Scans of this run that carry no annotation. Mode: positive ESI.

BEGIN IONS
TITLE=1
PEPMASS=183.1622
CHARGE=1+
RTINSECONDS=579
57.0705 7
72.9379 4
74.0970 100
102.9485 6
113.9639 11
131.9742 4
132.9587 3
155.9748 15
159.9695 4
177.9566 7
END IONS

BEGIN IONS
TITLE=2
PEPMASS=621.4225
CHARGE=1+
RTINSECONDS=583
74.0970 100
147.1853 11
183.1622 56
185.1594 14
218.1308 7
303.3188 3
END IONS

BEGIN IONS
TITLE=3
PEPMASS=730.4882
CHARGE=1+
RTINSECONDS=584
74.0970 100
147.1855 10
183.1623 90
185.1600 18
292.2296 5
294.2239 4
303.3110 4
303.3418 5
403.2977 4
END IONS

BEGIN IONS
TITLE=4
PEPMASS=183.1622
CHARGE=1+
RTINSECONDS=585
57.0705 7
72.9378 6
74.0970 100
102.9486 6
113.9639 11
131.9742 5
132.9588 4
155.9745 15
159.9686 3
177.9564 9
END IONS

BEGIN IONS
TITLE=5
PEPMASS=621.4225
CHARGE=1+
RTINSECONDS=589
74.0970 100
147.1857 12
183.1623 62
185.1602 17
END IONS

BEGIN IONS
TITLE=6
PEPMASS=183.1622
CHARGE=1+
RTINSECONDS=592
57.0705 8
72.9377 6
74.0970 100
102.9485 7
113.9639 11
131.9747 4
132.9587 4
155.9746 15
159.9692 4
177.9564 9
END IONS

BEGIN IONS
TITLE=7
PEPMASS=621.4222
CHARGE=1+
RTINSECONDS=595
74.0970 100
147.1861 9
183.1622 54
185.1585 13
END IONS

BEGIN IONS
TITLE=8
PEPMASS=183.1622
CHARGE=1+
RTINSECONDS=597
57.0706 7
72.9378 4
74.0970 100
102.9487 7
113.9639 10
131.9742 4
132.9588 4
155.9746 16
159.9691 4
177.9564 9
END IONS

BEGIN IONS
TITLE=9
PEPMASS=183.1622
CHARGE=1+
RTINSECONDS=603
57.0705 8
72.9376 5
74.0970 100
102.9485 5
113.9640 11
131.9745 6
132.9586 3
155.9749 15
177.9561 7
END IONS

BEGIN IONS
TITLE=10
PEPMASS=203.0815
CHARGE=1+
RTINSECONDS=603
171.0552 100
203.0816 62
END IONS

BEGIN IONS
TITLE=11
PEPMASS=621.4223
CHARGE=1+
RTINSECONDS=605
74.0970 100
147.1855 10
183.1621 54
185.1586 12
303.3315 5
END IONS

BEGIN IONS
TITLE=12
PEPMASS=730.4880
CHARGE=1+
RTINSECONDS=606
74.0970 98
147.1856 14
183.1622 100
185.1590 19
218.1192 13
292.2286 5
END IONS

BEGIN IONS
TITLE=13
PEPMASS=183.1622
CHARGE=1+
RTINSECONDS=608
57.0706 7
72.9374 4
74.0970 100
102.9484 7
113.9638 11
131.9743 4
132.9585 4
155.9745 15
159.9688 3
177.9563 7
END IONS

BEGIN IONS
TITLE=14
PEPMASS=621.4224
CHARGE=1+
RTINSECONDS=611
74.0970 100
147.1854 11
183.1621 56
185.1594 14
216.7496 9
303.3239 6
END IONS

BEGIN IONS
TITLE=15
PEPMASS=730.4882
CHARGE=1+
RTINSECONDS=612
74.0970 97
147.1862 13
183.1622 100
184.1653 4
185.1595 17
218.1169 12
292.2271 5
303.3329 4
403.2914 4
END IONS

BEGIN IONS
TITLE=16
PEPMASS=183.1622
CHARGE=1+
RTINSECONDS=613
57.0705 8
72.9376 5
74.0970 100
102.9485 6
113.9639 11
131.9741 5
132.9585 4
155.9747 15
159.9693 4
177.9564 9
END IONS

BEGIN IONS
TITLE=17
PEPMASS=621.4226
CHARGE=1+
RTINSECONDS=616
74.0970 100
147.1856 10
183.1623 59
185.1589 17
303.3403 3
END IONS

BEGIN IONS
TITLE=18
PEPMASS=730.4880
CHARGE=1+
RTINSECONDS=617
74.0970 100
147.1854 14
183.1621 94
185.1594 16
222.2037 5
292.2261 9
401.2908 4
END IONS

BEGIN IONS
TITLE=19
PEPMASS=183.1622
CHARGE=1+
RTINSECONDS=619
57.0705 9
72.9378 5
74.0970 100
102.9484 7
113.9639 12
131.9744 4
132.9586 5
155.9748 16
177.9563 8
END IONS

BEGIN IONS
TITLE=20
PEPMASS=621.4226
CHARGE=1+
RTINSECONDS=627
74.0970 100
147.1855 12
183.1623 49
185.1595 14
END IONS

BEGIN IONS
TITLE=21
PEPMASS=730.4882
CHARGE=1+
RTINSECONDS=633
57.0706 3
74.0970 100
147.1858 11
183.1622 95
185.1590 21
292.2289 4
294.2252 4
303.3374 6
333.8448 3
401.2885 3
618.5906 3
END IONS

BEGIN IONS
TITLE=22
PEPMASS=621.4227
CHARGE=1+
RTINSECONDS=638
74.0970 100
89.0604 5
147.1858 10
183.1624 59
185.1589 13
END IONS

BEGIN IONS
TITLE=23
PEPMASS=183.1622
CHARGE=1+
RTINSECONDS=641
57.0705 9
72.9377 5
74.0970 100
102.9484 5
113.9639 10
131.9743 5
155.9746 14
177.9566 8
END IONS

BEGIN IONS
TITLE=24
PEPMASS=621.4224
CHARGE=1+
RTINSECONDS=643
74.0970 100
89.0599 5
147.1856 12
183.1621 60
185.1591 14
END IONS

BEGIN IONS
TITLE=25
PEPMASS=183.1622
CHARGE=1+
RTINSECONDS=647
57.0706 9
72.9375 5
74.0970 100
102.9485 5
113.9639 10
131.9744 5
155.9745 14
177.9564 8
END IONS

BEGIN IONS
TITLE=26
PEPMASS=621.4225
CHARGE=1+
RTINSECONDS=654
73.0289 4
74.0970 100
147.1858 12
183.1623 52
185.1597 11
303.3152 4
END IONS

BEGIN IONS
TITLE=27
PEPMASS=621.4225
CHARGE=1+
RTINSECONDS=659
74.0970 100
89.0604 5
147.1858 12
183.1623 65
185.1589 17
303.3224 3
END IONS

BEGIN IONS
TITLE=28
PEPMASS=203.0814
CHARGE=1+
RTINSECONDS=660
171.0552 100
203.0814 55
END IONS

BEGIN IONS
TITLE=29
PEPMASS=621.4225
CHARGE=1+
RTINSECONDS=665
73.0289 3
74.0970 100
89.0604 5
147.1857 12
183.1622 59
185.1594 12
217.9833 12
END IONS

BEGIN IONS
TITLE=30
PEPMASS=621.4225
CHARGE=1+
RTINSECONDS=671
74.0970 100
89.0603 4
147.1853 11
183.1622 50
185.1591 13
217.9712 7
END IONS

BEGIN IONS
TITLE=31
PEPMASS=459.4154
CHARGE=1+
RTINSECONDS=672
57.0706 11
74.0970 100
222.0418 13
222.0637 8
388.2319 6
END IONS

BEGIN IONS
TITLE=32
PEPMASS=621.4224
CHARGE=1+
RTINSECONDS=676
74.0970 100
89.0602 4
147.1855 11
183.1623 59
185.1589 17
303.3380 5
END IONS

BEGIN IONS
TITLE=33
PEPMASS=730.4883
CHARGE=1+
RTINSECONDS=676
74.0970 100
147.1857 14
183.1622 94
185.1586 18
217.9756 12
292.2293 3
303.3396 5
401.2926 4
END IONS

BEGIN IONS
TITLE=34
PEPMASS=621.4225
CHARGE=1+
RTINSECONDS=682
74.0970 100
89.0601 4
147.1854 6
183.1621 57
185.1595 12
END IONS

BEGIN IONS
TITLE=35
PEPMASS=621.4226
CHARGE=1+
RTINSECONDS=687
74.0970 100
89.0600 4
147.1863 10
183.1622 57
185.1590 12
303.3252 3
END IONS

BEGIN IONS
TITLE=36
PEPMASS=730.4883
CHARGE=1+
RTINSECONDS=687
59.0497 4
74.0970 95
89.0600 4
147.1855 11
183.1622 100
185.1592 19
224.0146 3
292.2279 5
294.2251 3
363.0488 3
END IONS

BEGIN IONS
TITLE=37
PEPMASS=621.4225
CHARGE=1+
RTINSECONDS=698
74.0970 100
147.1857 12
183.1623 58
185.1598 14
END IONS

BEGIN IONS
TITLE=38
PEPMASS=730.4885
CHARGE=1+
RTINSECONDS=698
59.0501 3
74.0970 100
147.1856 16
183.1622 94
185.1587 16
294.2248 4
403.2839 3
END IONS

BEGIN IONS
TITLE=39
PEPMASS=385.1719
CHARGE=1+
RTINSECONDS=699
57.0706 10
74.0970 100
126.0858 5
181.1051 4
221.0084 10
235.9148 5
END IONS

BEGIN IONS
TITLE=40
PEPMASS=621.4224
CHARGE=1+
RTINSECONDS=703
74.0970 100
147.1857 11
183.1623 55
185.1595 13
303.3412 5
END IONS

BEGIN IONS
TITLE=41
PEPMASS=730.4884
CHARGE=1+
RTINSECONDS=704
74.0970 100
147.1855 15
183.1623 91
185.1598 16
292.2260 6
401.2946 3
403.2993 3
END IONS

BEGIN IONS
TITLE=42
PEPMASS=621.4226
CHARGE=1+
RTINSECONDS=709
74.0970 100
147.1854 13
183.1623 51
185.1585 14
303.3393 5
END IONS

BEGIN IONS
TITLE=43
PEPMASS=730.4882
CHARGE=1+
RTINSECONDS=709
74.0970 100
147.1853 17
183.1623 97
185.1592 18
292.2281 6
303.3360 7
END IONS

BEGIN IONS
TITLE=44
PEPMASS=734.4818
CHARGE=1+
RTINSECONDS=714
74.0969 100
138.8744 6
147.1854 10
183.1621 46
185.1596 43
215.0721 7
303.3445 10
END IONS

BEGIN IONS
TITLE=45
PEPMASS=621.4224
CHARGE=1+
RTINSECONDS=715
74.0970 100
147.1852 8
183.1623 51
185.1590 13
218.9405 6
END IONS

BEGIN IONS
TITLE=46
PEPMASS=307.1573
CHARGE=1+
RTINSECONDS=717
81.0702 6
82.0461 5
192.9817 7
197.0117 22
198.9913 23
210.9908 9
213.0072 45
214.9860 52
219.8731 17
225.0428 13
229.0015 100
230.9810 7
232.9961 14
239.0609 8
241.0377 20
247.0129 25
255.0532 11
257.0327 19
283.0869 6
307.1580 13
END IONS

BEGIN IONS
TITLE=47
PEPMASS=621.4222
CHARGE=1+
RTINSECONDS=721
74.0970 100
147.1860 11
183.1622 56
185.1594 14
218.9567 7
END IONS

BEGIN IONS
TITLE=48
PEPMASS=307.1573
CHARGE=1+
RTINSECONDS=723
81.0704 8
197.0117 27
198.9909 21
210.9907 8
211.2179 5
213.0066 47
214.9856 51
217.7569 21
225.0429 17
229.0011 100
230.9803 7
232.9960 16
239.0590 15
241.0381 21
247.0122 24
255.0532 15
257.0322 19
267.0875 5
275.0430 6
276.8030 6
303.3361 7
307.1577 12
END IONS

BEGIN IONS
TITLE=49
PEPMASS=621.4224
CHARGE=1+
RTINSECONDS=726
74.0970 100
147.1857 9
183.1623 51
185.1593 13
218.9580 6
END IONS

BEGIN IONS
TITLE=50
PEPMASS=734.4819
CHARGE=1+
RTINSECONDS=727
74.0970 100
110.0323 5
147.1853 9
183.1621 48
185.1592 40
527.8521 6
577.0478 5
END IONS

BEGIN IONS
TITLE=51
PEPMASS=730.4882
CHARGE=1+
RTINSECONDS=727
74.0970 100
147.1852 13
183.1624 89
185.1593 20
292.2293 5
294.2253 5
END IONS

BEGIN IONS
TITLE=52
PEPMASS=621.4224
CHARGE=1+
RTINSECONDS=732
74.0970 100
147.1853 11
183.1623 64
185.1591 15
END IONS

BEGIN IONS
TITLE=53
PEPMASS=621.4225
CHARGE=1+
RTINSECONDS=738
74.0970 100
147.1850 10
183.1623 53
185.1591 12
217.8215 10
END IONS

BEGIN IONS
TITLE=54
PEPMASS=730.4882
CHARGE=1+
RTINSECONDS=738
74.0970 99
147.1855 17
183.1623 100
185.1593 17
218.9499 8
292.2280 5
403.2926 3
END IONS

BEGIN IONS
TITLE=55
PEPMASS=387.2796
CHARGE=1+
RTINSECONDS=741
199.1357 29
214.1588 47
217.9255 13
303.3037 4
357.2305 14
367.9459 3
371.2488 6
372.2523 22
387.2795 100
END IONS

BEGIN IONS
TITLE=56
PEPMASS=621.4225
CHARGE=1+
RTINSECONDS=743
74.0970 100
147.1854 11
183.1623 57
185.1589 12
217.8119 8
303.3254 3
END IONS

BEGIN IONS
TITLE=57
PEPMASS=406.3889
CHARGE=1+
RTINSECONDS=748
53.9520 6
57.0705 11
74.0970 100
75.1002 11
173.1270 5
188.1197 6
372.1104 6
END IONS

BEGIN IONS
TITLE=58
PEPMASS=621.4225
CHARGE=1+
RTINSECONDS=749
74.0970 100
147.1856 13
183.1622 58
185.1590 14
END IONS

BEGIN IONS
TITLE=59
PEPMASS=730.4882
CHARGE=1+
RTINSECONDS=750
74.0970 100
147.1853 15
183.1622 99
185.1590 22
292.2281 7
294.2259 4
303.3288 3
403.2910 4
END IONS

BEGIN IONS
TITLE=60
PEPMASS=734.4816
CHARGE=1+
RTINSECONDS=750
74.0970 100
106.8484 5
183.1624 50
185.1595 50
303.3207 7
END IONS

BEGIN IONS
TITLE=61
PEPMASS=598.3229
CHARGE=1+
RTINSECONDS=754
55.9287 5
57.0706 10
74.0970 100
96.9936 6
218.0878 23
221.8549 5
303.3370 8
END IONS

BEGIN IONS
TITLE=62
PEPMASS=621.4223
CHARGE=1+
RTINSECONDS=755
74.0970 100
147.1856 12
183.1622 57
185.1588 15
END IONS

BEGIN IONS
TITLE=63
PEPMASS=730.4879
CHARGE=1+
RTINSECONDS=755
74.0970 98
147.1855 16
183.1622 100
185.1593 18
292.2270 6
294.2255 3
340.9108 3
401.2932 3
403.2908 5
END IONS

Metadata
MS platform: Q Exactive HF
Run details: run type: blank
Dataset: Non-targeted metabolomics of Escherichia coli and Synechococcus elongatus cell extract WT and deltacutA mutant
